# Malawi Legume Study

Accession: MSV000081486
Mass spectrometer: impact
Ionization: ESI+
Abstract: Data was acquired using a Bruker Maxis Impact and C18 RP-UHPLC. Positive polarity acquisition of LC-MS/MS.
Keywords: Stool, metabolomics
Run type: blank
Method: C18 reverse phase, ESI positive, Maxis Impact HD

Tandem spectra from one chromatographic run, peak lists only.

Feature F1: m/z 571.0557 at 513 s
569.441	100
571.057	67
568.576	16
80.949	16
179.118	10
99.082	9
441.298	9
359.239	9
184.888	8
509.751	7
567.396	7
252.084	7
162.068	7
568.406	7
550.709	7
568.906	7
202.971	6
323.152	6
321.163	6
210.993	6
231.974	6
513.258	6
557.933	6
567.775	6
212.222	6
299.272	6
561.166	6
293.173	5

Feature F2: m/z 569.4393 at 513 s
569.443	100
567.401	33
567.901	25
117.091	21
90.977	17
556.698	13
311.313	13
81.038	13
515.719	10
314.206	10
340.960	10
161.006	9
188.145	9
299.305	9
200.959	9
203.897	9
181.019	9
283.286	9
397.219	9
123.105	8
284.172	8
352.800	8
552.479	8
184.889	7
360.762	7

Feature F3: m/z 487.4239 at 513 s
487.421	100
484.479	24
228.235	23
485.474	22
256.265	20
485.377	18
80.948	16
274.273	9
284.815	8
154.045	8
239.088	8
286.836	8
226.943	7
444.301	7
454.938	7
246.236	7
257.266	6
260.293	6
264.865	6
352.800	6
423.310	6
462.866	6
157.100	6
174.109	6
273.250	6
311.290	6
443.014	6
443.300	5

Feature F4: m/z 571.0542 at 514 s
571.057	100
569.436	70
567.895	27
568.406	23
512.348	15
551.709	13
186.126	13
274.195	12
354.206	12
117.086	12
161.105	12
549.357	12
531.342	11
505.341	11
313.149	11
552.039	11
161.125	10
503.022	10
115.075	10
289.132	9
221.152	9
307.030	9
534.339	9
296.927	9
568.665	9
467.316	8
550.515	8
249.106	8

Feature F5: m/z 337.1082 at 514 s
263.170	100
305.689	100
195.058	91
243.146	91
335.219	91
116.078	83
197.110	71
335.261	69
217.123	66
162.916	63
240.233	63
250.177	60
210.189	57
196.923	51
320.391	49
335.181	49
190.897	46

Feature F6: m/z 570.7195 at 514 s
570.723	100
568.712	6
117.088	6
568.443	5
568.534	4
175.130	4
87.044	4
567.384	4
233.177	3
244.167	3
81.031	3
204.151	3
409.258	3
329.200	3
446.730	3
99.085	3
305.870	3
436.949	3
223.210	2
389.254	2
513.776	2
565.786	2
101.076	2
215.144	2
157.105	2
335.283	2
85.100	2
313.931	2

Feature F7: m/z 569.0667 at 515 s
567.402	100
226.951	55
302.219	55
186.125	47
566.440	41
195.156	40
81.029	35
227.960	34
446.298	34
129.068	32
218.935	31
267.185	31
89.054	30
124.117	30
566.604	29
198.935	28
199.134	28
282.192	28
536.366	27
234.919	26

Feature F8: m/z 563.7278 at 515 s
117.091	100
175.134	55
560.514	35
215.144	34
184.890	26
496.331	25
560.463	23
81.032	22
267.178	21
282.283	20
186.126	17
244.167	17
157.103	17
362.935	17
115.074	17
561.330	16
190.904	15
409.260	15
273.192	13
186.102	13
135.101	13
371.239	13
185.888	12
310.307	12
233.172	12
265.180	12
291.219	12
185.106	11

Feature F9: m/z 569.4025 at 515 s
244.169	100
176.140	65
389.258	63
527.657	59
81.028	54
273.190	53
137.104	52
301.288	51
117.079	48
267.176	48
558.860	48
563.943	48
561.093	47
186.129	46
336.925	44
567.845	44
162.078	43

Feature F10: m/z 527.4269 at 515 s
527.429	100
525.851	19
525.356	12
190.903	10
525.401	8
117.088	6
524.601	5
109.103	5
184.888	4
524.348	4
137.110	4
164.900	4
320.876	4
118.097	4
524.830	4
184.981	4
260.138	3
444.716	3
522.847	3
524.565	3
175.134	3
82.034	3
111.079	3
108.083	3
162.912	3
208.180	3
222.980	3
260.237	3

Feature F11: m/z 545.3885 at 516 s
545.386	100
244.168	24
149.133	22
215.144	21
243.159	20
387.234	17
115.075	16
108.089	15
525.360	15
81.031	14
216.923	13
187.123	12
367.272	12
400.263	12
542.511	12
85.100	12
253.878	11
319.864	11
254.879	11
379.227	11
525.515	11
133.083	11
191.131	11
314.196	11
156.182	10
175.128	10
467.317	10
521.276	10

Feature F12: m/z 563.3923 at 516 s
117.090	100
175.136	61
215.150	59
244.168	59
247.829	54
186.127	52
81.030	48
273.188	45
233.180	43
302.208	26
226.952	21
158.963	20
380.248	19
282.277	18
561.382	18
560.388	17
82.944	17
467.312	16
291.220	15
331.208	15
438.795	15
459.313	15
414.733	14
495.776	14
342.219	14
